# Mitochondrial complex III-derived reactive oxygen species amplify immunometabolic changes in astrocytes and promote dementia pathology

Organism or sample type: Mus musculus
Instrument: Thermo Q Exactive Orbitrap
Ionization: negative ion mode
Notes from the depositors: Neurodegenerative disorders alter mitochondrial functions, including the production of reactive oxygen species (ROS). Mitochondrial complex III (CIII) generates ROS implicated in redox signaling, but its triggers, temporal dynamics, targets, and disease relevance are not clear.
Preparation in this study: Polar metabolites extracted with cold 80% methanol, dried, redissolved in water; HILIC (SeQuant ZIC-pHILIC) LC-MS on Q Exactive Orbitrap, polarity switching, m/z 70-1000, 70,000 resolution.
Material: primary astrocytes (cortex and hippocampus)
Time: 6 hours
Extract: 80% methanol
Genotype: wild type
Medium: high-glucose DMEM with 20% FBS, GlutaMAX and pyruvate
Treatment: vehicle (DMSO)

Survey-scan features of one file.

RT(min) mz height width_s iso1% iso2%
15.20 282.957 4.1e4 48 - -
15.22 370.020 1.1e5 17 - -
15.22 396.895 6.5e4 40 - -
15.22 175.946 4.8e4 44 - -
15.22 316.890 3.9e4 59 - -
15.22 304.078 3.7e4 12 - -
15.24 298.919 1.0e5 48 - -
15.27 342.966 6.1e4 41 - -
15.27 272.894 3.3e4 36 - -
15.29 304.188 5.6e4 23 - -
15.29 365.031 4.0e4 48 - -
15.31 358.940 5.0e4 46 - -
15.33 464.098 7.7e4 14 - -
15.33 314.880 5.7e4 32 - -
15.35 274.872 1.3e5 25 - -
15.35 154.966 9.4e4 18 - -
15.35 165.067 3.3e4 194 - -
15.40 603.974 3.6e5 18 28 -
15.40 254.913 3.3e5 44 - -
15.40 320.461 8.2e4 17 - -
15.40 236.902 4.6e4 43 - -
15.40 201.018 3.3e4 23 - -
15.42 521.983 4.0e5 19 14 -
15.42 442.017 9.5e4 19 - -
15.42 625.957 5.2e4 18 - -
15.42 543.948 4.6e4 13 - -
15.44 641.928 1.4e5 18 30 21
15.44 272.471 1.3e5 19 - -
15.44 264.952 8.6e4 82 - -
15.44 663.911 7.6e4 16 31 -
15.44 262.039 4.4e4 15 - -
15.44 386.033 4.2e4 17 - -
15.44 761.888 3.9e4 16 - -
15.46 302.482 9.2e4 18 - -
15.46 605.972 6.8e4 16 - -
15.46 739.906 4.1e4 23 - -
15.48 323.146 1.5e5 24 15 -
15.48 234.913 1.2e5 37 - -
15.48 330.901 6.2e4 27 - -
15.48 320.984 5.4e4 46 - -
15.50 252.924 2.3e5 36 - -
15.53 312.891 6.5e4 27 - -
15.61 191.029 7.0e4 15 - -
15.61 401.992 3.4e4 11 - -
15.63 242.873 6.7e4 19 - -
15.63 156.895 3.9e4 18 - -
15.65 234.872 1.1e5 18 - -
15.65 162.893 5.6e4 19 - -
15.65 116.983 3.8e4 47 - -
15.65 155.071 3.4e4 158 - -
15.67 240.871 1.6e5 19 - -
15.67 238.870 1.2e5 18 - -
15.67 239.871 6.5e4 18 - -
15.67 159.894 3.8e4 16 - -
15.67 155.010 3.4e4 145 - -
15.70 159.066 7.1e4 294 - -
15.70 236.870 5.9e4 16 - -
15.70 407.068 5.2e4 30 - -
15.70 460.998 5.1e4 26 - -
15.70 690.058 3.9e4 21 - -
15.70 160.892 3.8e4 19 - -
15.72 402.995 1.6e5 16 - -
15.72 243.075 1.5e5 25 - -
15.72 363.021 1.4e5 26 - -
15.72 237.871 1.1e5 20 - -
15.72 493.153 3.9e4 19 - -
15.72 347.047 3.4e4 25 - -
15.72 531.109 3.3e4 20 - -
15.72 161.894 3.3e4 11 - -
15.74 145.092 7.7e4 14 - -
15.74 698.983 5.1e4 15 - -
15.76 289.010 2.7e5 14 22 -
15.76 227.101 2.1e5 25 - -
15.76 237.124 1.2e5 157 - -
15.76 601.010 1.1e5 16 - -
15.76 373.194 9.5e4 18 27 -
15.76 175.025 8.4e4 18 - -
15.76 137.987 3.5e4 127 - -
15.76 348.983 3.4e4 14 - -
15.78 265.057 3.9e5 25 - -
15.78 306.076 3.8e5 99 12 -
15.78 319.063 2.7e5 24 11 -
15.78 248.023 2.7e5 21 9 -
15.78 411.150 9.1e4 18 25 -
15.78 385.015 8.1e4 26 - -
15.78 347.060 7.6e4 26 - -
15.78 482.980 5.5e4 29 - -
15.78 115.921 4.9e4 19 - -
15.78 100.933 3.8e4 16 - -
15.78 326.067 3.6e4 26 - -
15.78 720.956 3.6e4 15 - -
15.80 287.110 3.7e5 26 17 15
15.80 204.033 1.5e5 25 - -
15.80 132.030 7.9e4 103 - -
15.80 185.090 6.9e4 24 - -
15.80 203.056 6.4e4 33 - -
15.80 239.140 4.3e4 255 - -
15.80 445.024 4.3e4 30 - -
15.82 154.062 1.0e5 65 - -
15.82 313.186 9.1e4 24 - -
